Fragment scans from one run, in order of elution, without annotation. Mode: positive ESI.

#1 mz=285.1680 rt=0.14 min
(59.0663 3)
(133.1019 4)
(140.0361 4)
(142.0861 6)
(155.0311 24)
(165.0041 13)
(181.0147 13)
(229.1026 20)
(243.1326 4)
(285.1656 100)

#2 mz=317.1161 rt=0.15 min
(59.0650 6)
(98.9758 9)
(196.9137 11)
(214.9604 5)
(256.9349 5)
(256.9650 100)
(257.9660 8)
(282.2483 7)
(298.9487 5)
(317.1163 81)

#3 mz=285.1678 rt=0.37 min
(120.9634 27)
(135.0013 100)
(142.0840 17)
(155.0296 42)
(202.9662 57)
(203.0293 19)
(203.0616 66)
(224.0609 23)
(225.0512 36)
(229.1035 19)

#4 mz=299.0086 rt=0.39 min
(135.0030 100)
(187.0012 6)
(217.0051 7)
(217.0826 10)
(299.0075 61)

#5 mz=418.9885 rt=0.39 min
(104.9922 47)
(172.9800 22)
(186.9976 94)
(254.9848 93)
(255.0725 52)
(268.9988 100)
(337.0839 19)
(337.1388 21)
(359.0614 17)
(418.9930 88)

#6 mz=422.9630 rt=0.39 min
(104.9933 17)
(186.9955 30)
(258.9575 10)
(340.9558 3)
(340.9737 2)
(341.1275 2)
(362.9742 2)
(363.1358 3)
(363.2511 1)
(422.9609 100)

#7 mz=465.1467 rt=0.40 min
(104.9933 5)
(186.9944 18)
(301.1409 100)
(465.1503 18)

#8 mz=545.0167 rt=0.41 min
(135.0034 40)
(197.0701 18)
(267.1208 52)
(267.1529 25)
(299.0100 92)
(380.9646 30)
(462.9534 22)
(463.0142 61)
(485.1515 27)
(545.0230 100)

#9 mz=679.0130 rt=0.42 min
(137.0567 38)
(177.1117 32)
(197.0779 23)
(211.0965 35)
(269.0018 70)
(367.2256 31)
(401.1948 75)
(515.0161 73)
(616.9760 40)
(618.9144 100)

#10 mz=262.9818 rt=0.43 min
(101.0082 7)
(104.9924 39)
(132.1380 14)
(143.0187 5)
(143.0549 7)
(164.9203 4)
(180.9767 6)
(203.0771 5)
(203.1112 9)
(262.9820 100)

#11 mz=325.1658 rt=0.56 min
(88.1120 23)
(135.0802 20)
(163.0743 49)
(191.0685 21)
(195.0973 22)
(195.1098 19)
(209.1137 25)
(233.0802 70)
(279.1202 100)
(307.1524 43)

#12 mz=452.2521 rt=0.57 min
(89.0622 2)
(133.0877 3)
(239.1499 22)
(293.1762 2)
(392.1803 4)
(392.2000 3)
(417.3287 5)
(435.3350 2)
(435.3609 10)
(452.2529 100)

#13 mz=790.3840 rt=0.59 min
(105.0692 5)
(267.1225 9)
(387.1811 100)
(404.2076 66)
(790.3824 38)

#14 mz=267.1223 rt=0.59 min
(91.0577 16)
(98.9866 38)
(101.1100 19)
(121.0624 54)
(155.0448 27)
(164.9539 100)
(192.9625 20)
(211.1134 27)
(249.1796 39)
(267.1244 55)

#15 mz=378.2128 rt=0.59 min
(83.0888 2)
(88.1150 2)
(97.0665 3)
(100.1116 12)
(255.9856 7)
(256.9673 11)
(257.9691 14)
(276.9248 6)
(283.1975 3)
(378.2151 100)

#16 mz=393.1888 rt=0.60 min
(149.0222 7)
(150.0244 4)
(151.0263 7)
(206.0843 2)
(229.1146 3)
(272.9479 3)
(273.1219 5)
(273.1364 10)
(376.2548 8)
(393.1904 100)

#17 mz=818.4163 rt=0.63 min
(119.0856 10)
(281.1414 8)
(387.1830 33)
(404.2129 16)
(415.2140 100)
(432.2391 60)
(818.4128 30)

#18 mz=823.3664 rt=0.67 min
(409.1659 28)
(437.1923 100)
(823.3621 47)

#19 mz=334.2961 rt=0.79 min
(88.0770 2)
(242.2472 13)
(286.2741 4)
(299.1761 3)
(299.1979 2)
(299.2243 2)
(316.2749 4)
(317.2014 3)
(317.2705 2)
(334.2966 100)

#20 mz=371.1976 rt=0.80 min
(59.0632 87)
(129.0553 9)
(166.9517 7)
(259.1935 6)
(266.9799 7)
(268.9789 18)
(326.9367 4)
(371.1954 100)

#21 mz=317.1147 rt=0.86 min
(59.0630 4)
(98.9782 14)
(136.9159 3)
(196.9184 12)
(256.9625 79)
(257.0067 12)
(282.2425 17)
(317.1144 100)

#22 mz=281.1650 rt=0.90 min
(149.0231 53)
(150.0271 77)
(151.0279 100)
(205.0859 4)
(206.0897 9)
(207.0909 18)
(281.1660 28)

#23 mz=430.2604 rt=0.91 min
(88.1131 77)
(149.0225 5)
(311.3009 7)
(395.2844 5)
(413.2389 4)
(413.3513 7)
(430.2613 100)

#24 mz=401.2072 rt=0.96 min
(59.0632 46)
(88.1150 11)
(89.1172 5)
(194.9222 3)
(296.9573 8)
(296.9796 3)
(340.9498 5)
(341.0951 11)
(383.3167 3)
(401.2068 100)

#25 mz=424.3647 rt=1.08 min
(89.0613 15)
(133.0863 13)
(149.0258 8)
(177.1110 5)
(239.1485 79)
(365.1558 7)
(406.2188 4)
(406.2985 5)
(407.3434 59)
(424.3660 100)

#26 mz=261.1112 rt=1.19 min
(98.9763 73)
(99.9800 23)
(140.0009 17)
(141.0032 9)
(159.0312 13)
(159.9993 14)
(160.0355 15)
(200.0203 8)
(201.0648 8)
(261.1096 100)

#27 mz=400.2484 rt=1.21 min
(88.1132 100)
(271.1522 7)
(311.2971 7)
(339.9652 5)
(382.3096 5)
(383.2767 8)
(383.3184 4)
(400.2453 58)

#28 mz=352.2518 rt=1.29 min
(59.0625 8)
(74.0976 100)
(88.1127 11)
(274.9393 9)
(279.0988 10)
(289.9157 5)
(317.1509 5)
(335.2932 15)
(352.2506 61)

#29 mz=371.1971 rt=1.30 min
(59.0635 88)
(129.0557 6)
(241.1834 4)
(268.9769 20)
(353.2346 4)
(371.1998 100)

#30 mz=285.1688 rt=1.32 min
(59.0633 2)
(98.9742 3)
(142.0838 8)
(155.0307 21)
(165.0033 11)
(181.0175 6)
(184.0956 3)
(201.1235 4)
(229.1035 12)
(285.1667 100)

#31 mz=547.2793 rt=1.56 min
(59.0622 9)
(269.1308 4)
(269.2115 6)
(292.2408 2)
(380.9012 3)
(404.2357 4)
(426.9467 2)
(512.3519 3)
(530.3759 18)
(547.2783 100)

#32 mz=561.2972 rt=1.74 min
(59.0632 11)
(283.1094 1)
(283.2229 5)
(301.1366 2)
(440.9840 1)
(441.1915 1)
(501.1122 2)
(501.1298 1)
(526.4007 2)
(561.2948 100)

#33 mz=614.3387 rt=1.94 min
(104.1070 4)
(335.1306 6)
(336.1329 9)
(451.2185 27)
(473.2646 30)
(511.2339 5)
(516.3651 6)
(532.3370 91)
(554.3184 10)
(614.3372 100)

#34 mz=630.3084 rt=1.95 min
(203.0112 5)
(262.0813 7)
(439.3397 4)
(473.2697 11)
(514.2545 6)
(527.2062 32)
(532.3374 53)
(548.3052 6)
(595.4171 7)
(630.3093 100)

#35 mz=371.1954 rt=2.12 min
(59.0629 89)
(111.0446 4)
(166.9492 10)
(268.9771 31)
(285.1702 11)
(353.2699 8)
(354.3483 10)
(371.1941 100)

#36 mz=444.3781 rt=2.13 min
(59.0631 29)
(102.1251 7)
(185.1202 3)
(358.9399 3)
(409.3383 4)
(427.3703 7)
(427.3957 9)
(444.3780 100)

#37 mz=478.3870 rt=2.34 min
(88.1128 64)
(167.9939 4)
(301.1502 4)
(460.2279 3)
(461.2778 5)
(478.3862 100)

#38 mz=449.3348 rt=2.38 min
(59.0628 36)
(88.1166 2)
(171.1513 4)
(238.9482 2)
(301.1390 3)
(389.2129 2)
(449.3356 100)

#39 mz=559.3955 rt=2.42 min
(59.0631 10)
(113.0608 2)
(281.1319 2)
(301.1367 2)
(368.8549 2)
(412.3127 4)
(525.9016 3)
(559.3939 100)

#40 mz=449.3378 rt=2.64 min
(59.0629 37)
(88.1136 3)
(171.1491 3)
(238.9551 2)
(301.1397 3)
(326.9166 2)
(389.2544 2)
(414.2928 2)
(414.3376 2)
(449.3361 100)

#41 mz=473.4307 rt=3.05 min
(59.0629 27)
(88.0748 4)
(88.1125 80)
(195.0651 4)
(301.1416 12)
(413.2648 46)
(414.2669 6)
(415.2730 7)
(456.3654 4)
(473.4274 100)

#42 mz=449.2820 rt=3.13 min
(59.0633 55)
(104.9932 9)
(315.2241 8)
(367.2807 100)
(389.2639 25)
(449.2872 43)

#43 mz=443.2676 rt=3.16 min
(309.2099 98)
(383.2458 16)
(443.2664 100)

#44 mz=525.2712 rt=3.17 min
(213.0034 5)
(391.2122 21)
(465.2494 100)
(525.2741 49)

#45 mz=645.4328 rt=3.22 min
(301.1411 100)
(367.2818 14)
(645.4303 28)

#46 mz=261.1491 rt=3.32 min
(98.9758 100)
(99.9789 29)
(140.0016 27)
(141.0029 19)
(158.9953 20)
(159.0311 18)
(160.0022 11)
(201.0260 15)
(201.0615 17)
(220.0851 21)

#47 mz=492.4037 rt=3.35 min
(102.1281 100)
(251.0444 4)
(307.1073 9)
(363.1726 22)
(419.2405 19)
(475.3008 42)
(492.4019 72)

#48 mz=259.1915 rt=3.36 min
(98.9762 43)
(158.0113 100)
(159.0243 4)
(199.0348 7)
(200.0522 6)
(218.0314 5)
(218.0746 6)
(242.1420 11)
(259.1949 5)

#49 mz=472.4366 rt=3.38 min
(102.1287 100)
(185.0806 4)
(301.1460 5)
(413.2661 55)
(414.2682 24)
(437.3603 7)
(454.3628 5)
(455.3449 6)
(455.3916 5)
(472.4378 55)

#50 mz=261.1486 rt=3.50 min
(98.9756 100)
(99.9782 25)
(140.0031 28)
(141.0015 17)
(158.9958 30)
(159.0337 22)
(159.9975 17)
(160.0371 18)
(201.0196 20)
(201.0623 27)

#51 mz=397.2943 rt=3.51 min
(119.0286 3)
(155.0312 11)
(173.0418 19)
(205.0804 2)
(216.9482 1)
(233.0021 2)
(285.1717 13)
(323.2169 2)
(336.9752 3)
(397.2936 100)

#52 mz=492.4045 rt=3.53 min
(102.1285 100)
(307.1096 8)
(363.1750 17)
(419.2390 13)
(475.3014 32)
(492.4057 70)

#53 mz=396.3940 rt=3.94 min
(59.0629 100)
(396.3935 95)

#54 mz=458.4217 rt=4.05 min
(88.1132 91)
(173.0433 5)
(285.1667 6)
(286.1722 7)
(315.1831 10)
(397.2909 7)
(398.2973 65)
(423.3116 5)
(441.3219 30)
(458.4201 100)

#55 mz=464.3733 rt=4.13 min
(74.0981 50)
(171.1358 3)
(355.0646 3)
(391.2855 3)
(447.4022 11)
(464.3689 100)

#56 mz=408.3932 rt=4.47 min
(149.0233 100)
(167.0338 15)
(279.1592 11)
(391.2846 65)

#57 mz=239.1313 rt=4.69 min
(59.0513 12)
(77.0409 11)
(105.0341 44)
(127.0518 13)
(155.0470 8)
(155.0795 8)
(163.0753 100)
(170.0811 9)
(197.0919 18)
(222.1541 11)

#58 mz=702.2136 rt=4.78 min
(223.0633 9)
(266.9986 7)
(281.0502 12)
(341.0191 18)
(355.0695 40)
(371.1009 44)
(429.0885 31)
(445.1196 32)
(667.1744 12)
(702.2126 100)

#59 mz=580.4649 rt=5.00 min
(59.0629 5)
(301.1411 100)
(302.1442 98)
(580.4689 70)

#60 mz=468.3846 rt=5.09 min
(89.0599 6)
(133.0853 9)
(177.1093 5)
(198.1114 3)
(283.1742 48)
(392.2976 2)
(450.3888 3)
(451.3660 21)
(468.3889 100)

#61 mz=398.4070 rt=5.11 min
(59.0632 86)
(173.0407 8)
(174.0477 7)
(286.1704 9)
(338.3384 15)
(338.9630 10)
(340.3562 57)
(353.3556 8)
(381.3699 14)
(398.4106 100)

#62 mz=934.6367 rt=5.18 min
(471.2379 5)
(527.2995 9)
(581.2368 5)
(637.3004 8)
(675.3518 5)
(693.3607 11)
(731.4134 8)
(749.4246 19)
(805.4868 7)
(934.6394 100)

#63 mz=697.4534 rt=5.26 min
(307.1068 7)
(363.1697 33)
(419.2334 35)
(475.2973 56)
(623.3905 4)
(679.4355 9)
(679.4622 5)
(680.4470 11)
(680.5029 4)
(697.4592 100)

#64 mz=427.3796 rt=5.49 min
(88.1146 13)
(139.1100 17)
(149.0950 8)
(185.1160 100)
(203.1256 10)
(297.2406 7)
(306.9311 5)
(315.2476 19)
(349.0223 4)
(410.4140 9)

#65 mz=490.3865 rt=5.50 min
(100.1122 44)
(212.1415 7)
(313.2690 9)
(327.2946 16)
(389.2008 13)
(430.2639 7)
(455.3447 12)
(472.2948 7)
(473.2769 17)
(490.3868 100)

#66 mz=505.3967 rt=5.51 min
(59.0620 20)
(115.0901 1)
(149.0245 2)
(301.1465 2)
(445.0788 1)
(445.2367 3)
(505.3920 100)

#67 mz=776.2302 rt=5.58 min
(266.9997 4)
(281.0522 12)
(341.0193 11)
(355.0706 30)
(371.1019 29)
(429.0890 14)
(445.1218 17)
(503.1036 11)
(741.1970 14)
(776.2316 100)

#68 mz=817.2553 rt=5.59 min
(59.0633 6)
(427.2351 1)
(427.2807 2)
(427.3362 1)
(696.9370 1)
(755.2572 1)
(755.3289 1)
(799.9755 1)
(800.5784 2)
(817.2559 100)

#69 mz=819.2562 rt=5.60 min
(59.0642 5)
(429.2319 11)
(429.2481 27)
(653.5508 3)
(756.9357 4)
(759.3607 4)
(801.5232 8)
(802.3206 3)
(810.9821 3)
(819.2515 100)

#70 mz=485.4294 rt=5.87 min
(59.0629 24)
(301.1424 3)
(425.3296 3)
(468.3865 4)
(468.4152 1)
(468.4299 2)
(485.4292 100)

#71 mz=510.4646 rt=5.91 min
(59.0637 12)
(88.1128 2)
(119.0263 2)
(184.0728 2)
(198.1172 2)
(409.2616 2)
(469.3239 7)
(493.4042 8)
(493.4803 1)
(510.4575 100)

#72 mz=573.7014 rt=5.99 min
(125.1074 1)
(149.0231 9)
(205.0842 6)
(207.1844 2)
(279.1585 18)
(426.3232 2)
(538.3283 1)
(538.4604 2)
(573.7005 100)

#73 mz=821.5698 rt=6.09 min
(556.5045 12)
(680.4974 26)
(739.5678 100)
(821.5733 84)

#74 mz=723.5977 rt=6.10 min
(510.5224 2)
(516.5118 1)
(534.5225 1)
(540.5325 12)
(664.5250 26)
(723.5995 100)

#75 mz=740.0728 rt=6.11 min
(556.5074 37)
(557.5094 52)
(680.4990 53)
(681.5026 100)
(740.0736 10)

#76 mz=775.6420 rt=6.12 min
(184.0730 22)
(717.5912 100)
(775.6435 18)

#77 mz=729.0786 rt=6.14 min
(184.0734 56)
(556.5129 25)
(557.5080 18)
(680.4915 40)
(681.4987 30)
(712.4575 7)
(717.5902 100)
(718.5959 100)
(719.6002 10)
(729.0779 60)

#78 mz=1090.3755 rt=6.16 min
(680.4958 48)
(723.5974 38)
(739.5682 100)
(740.5704 98)
(741.5386 13)
(1028.0938 15)
(1028.4637 19)
(1030.4280 22)
(1030.5182 37)
(1090.3677 47)

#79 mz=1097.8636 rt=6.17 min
(556.5079 7)
(680.4916 16)
(739.5718 100)
(740.5753 14)
(1035.8492 5)
(1036.4995 13)
(1036.7012 7)
(1097.8594 31)

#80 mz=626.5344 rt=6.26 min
(277.2162 31)
(291.2304 5)
(295.2277 41)
(309.2420 50)
(327.2551 44)
(591.4933 5)
(609.5075 92)
(626.5383 100)

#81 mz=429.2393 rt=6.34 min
(59.0646 7)
(88.1104 1)
(89.1188 1)
(102.1235 1)
(117.0977 1)
(369.1252 2)
(369.2622 2)
(412.3817 6)
(429.2357 100)

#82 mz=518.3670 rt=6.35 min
(159.0638 35)
(265.2559 8)
(381.2985 100)
(441.3030 5)
(441.3274 26)
(483.3736 16)
(501.3384 15)
(518.3707 94)

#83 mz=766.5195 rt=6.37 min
(579.5316 17)
(580.5377 22)
(581.5412 100)

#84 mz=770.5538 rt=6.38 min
(579.5304 20)
(580.5365 21)
(581.5410 100)
(753.5538 10)
(770.5638 33)

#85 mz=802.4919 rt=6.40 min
(223.9660 2)
(413.2587 2)
(445.1988 15)
(532.2354 20)
(715.4587 43)
(802.4957 100)

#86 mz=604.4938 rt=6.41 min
(191.1076 3)
(288.1866 2)
(288.2013 2)
(290.2095 6)
(334.2025 14)
(352.2117 2)
(427.2516 3)
(441.3275 4)
(569.3107 2)
(604.4902 100)

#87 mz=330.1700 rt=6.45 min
(91.0560 65)
(149.0228 100)
(205.0852 40)
(239.0712 4)
(313.1439 78)
(313.2799 5)

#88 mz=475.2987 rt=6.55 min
(59.0626 10)
(251.0459 18)
(301.1432 11)
(307.1181 23)
(363.1731 40)
(393.3007 8)
(415.2646 11)
(419.2541 14)
(458.3094 9)
(475.2992 100)

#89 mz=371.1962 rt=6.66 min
(59.0626 100)
(101.0642 10)
(129.0556 35)
(147.0647 13)
(164.9537 7)
(166.9519 18)
(251.0927 7)
(266.9845 8)
(268.9748 64)
(285.1628 15)

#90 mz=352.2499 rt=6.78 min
(74.0981 100)
(88.1132 7)
(352.2483 68)

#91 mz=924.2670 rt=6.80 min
(266.9968 3)
(281.0520 5)
(341.0150 7)
(355.0714 17)
(371.1022 19)
(429.0901 14)
(445.1236 12)
(519.1395 3)
(889.2313 10)
(924.2728 100)

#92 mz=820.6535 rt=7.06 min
(184.0727 12)
(762.5986 100)
(820.6526 22)

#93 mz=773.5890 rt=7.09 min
(184.0694 35)
(222.1669 23)
(301.1404 30)
(413.2717 71)
(574.4958 37)
(579.5407 29)
(725.5142 77)
(762.5865 100)
(762.6260 90)
(763.5788 25)

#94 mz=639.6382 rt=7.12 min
(88.1136 38)
(264.2681 8)
(534.5225 22)
(552.5323 9)
(639.6389 100)

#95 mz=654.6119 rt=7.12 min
(102.1288 34)
(103.0878 27)
(264.2698 63)
(265.2714 18)
(282.2823 11)
(517.5148 11)
(534.5228 99)
(535.5270 100)
(552.5335 46)
(553.5359 42)

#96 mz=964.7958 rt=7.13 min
(413.2660 17)
(574.5168 100)
(964.7930 53)

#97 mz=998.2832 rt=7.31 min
(266.9954 2)
(281.0507 4)
(341.0176 5)
(355.0699 14)
(371.1008 16)
(429.0864 10)
(445.1210 10)
(503.1048 6)
(963.2537 9)
(998.2866 100)

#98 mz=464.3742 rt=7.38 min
(74.0984 100)
(88.1137 15)
(149.0248 6)
(341.0145 5)
(343.0120 5)
(382.3905 13)
(382.4081 8)
(447.4097 4)

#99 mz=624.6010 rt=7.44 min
(59.0634 10)
(88.1149 1)
(301.1306 2)
(301.1479 2)
(309.2413 2)
(327.2546 2)
(571.5347 2)
(607.3916 3)
(607.5007 2)
(624.6029 100)

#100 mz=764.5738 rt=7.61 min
(102.1290 15)
(579.5330 35)
(607.3898 2)
(663.4522 5)
(764.5693 100)

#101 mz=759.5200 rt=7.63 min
(97.0770 27)
(759.5290 100)

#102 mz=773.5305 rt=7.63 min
(111.0921 37)
(301.1337 2)
(413.2654 6)
(663.4359 4)
(713.4790 3)
(773.5385 100)

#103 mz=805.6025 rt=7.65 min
(143.1181 11)
(143.1535 73)
(413.2627 8)
(414.2722 14)
(415.2750 6)
(805.5953 100)

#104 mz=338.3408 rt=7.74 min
(59.0623 57)
(60.0665 6)
(60.0836 10)
(88.1154 3)
(205.0872 4)
(226.2210 3)
(256.2654 6)
(303.3008 7)
(321.3132 14)
(338.3416 100)

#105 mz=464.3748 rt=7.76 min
(74.0988 67)
(88.1132 3)
(102.1289 5)
(149.0219 4)
(165.0407 5)
(171.1353 7)
(343.0284 6)
(361.9629 6)
(447.4060 3)
(464.3748 100)

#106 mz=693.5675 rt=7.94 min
(301.1398 4)
(302.1443 4)
(303.1466 2)
(413.2686 6)
(414.2687 13)
(415.2723 12)
(676.3436 1)
(693.5623 100)

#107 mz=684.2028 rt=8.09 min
(147.0650 1)
(207.0316 3)
(221.0845 4)
(266.9990 2)
(281.0513 3)
(341.0178 16)
(355.0698 11)
(400.9844 2)
(429.0883 28)
(684.2029 100)

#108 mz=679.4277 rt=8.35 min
(399.1186 4)
(455.1794 11)
(511.2427 80)
(567.3055 34)
(623.3678 37)
(679.4309 100)

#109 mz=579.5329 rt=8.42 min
(301.1410 100)
(579.5323 33)

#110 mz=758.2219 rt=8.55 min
(147.0663 2)
(207.0331 1)
(221.0852 3)
(281.0518 15)
(341.0192 7)
(355.0707 5)
(415.0374 5)
(429.0891 7)
(503.1087 11)
(758.2214 100)

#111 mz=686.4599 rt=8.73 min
(149.0232 30)
(167.0332 6)
(205.0859 8)
(279.1586 38)
(391.2843 100)
(408.3150 4)

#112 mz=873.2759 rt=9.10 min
(59.0624 4)
(777.8160 2)
(790.2607 2)
(813.4370 2)
(813.7255 1)
(832.5644 1)
(837.4565 1)
(853.2308 1)
(870.5052 2)
(873.2683 100)

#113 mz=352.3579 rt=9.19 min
(74.0978 85)
(88.1133 5)
(352.3557 100)

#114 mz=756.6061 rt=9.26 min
(337.2404 18)
(696.5849 32)
(756.6045 100)

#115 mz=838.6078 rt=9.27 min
(419.2449 12)
(680.6165 7)
(761.5096 11)
(773.5455 12)
(778.5870 100)
(791.5546 6)
(838.6158 79)

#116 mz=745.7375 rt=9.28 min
(88.0771 5)
(88.1125 24)
(641.6317 6)
(679.6164 5)
(680.6335 10)
(685.6051 2)
(685.6310 6)
(686.4564 2)
(686.6398 2)
(745.7383 100)

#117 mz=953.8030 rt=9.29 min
(149.0234 5)
(205.0847 6)
(279.1594 32)
(360.3513 7)
(640.6271 100)
(658.6465 4)
(675.6661 34)
(846.5306 5)
(953.8040 13)

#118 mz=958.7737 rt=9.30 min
(301.1407 24)
(680.6187 100)
(958.7715 36)

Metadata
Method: QTOF positive mode
Material: lipid standards
Run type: standard
Title: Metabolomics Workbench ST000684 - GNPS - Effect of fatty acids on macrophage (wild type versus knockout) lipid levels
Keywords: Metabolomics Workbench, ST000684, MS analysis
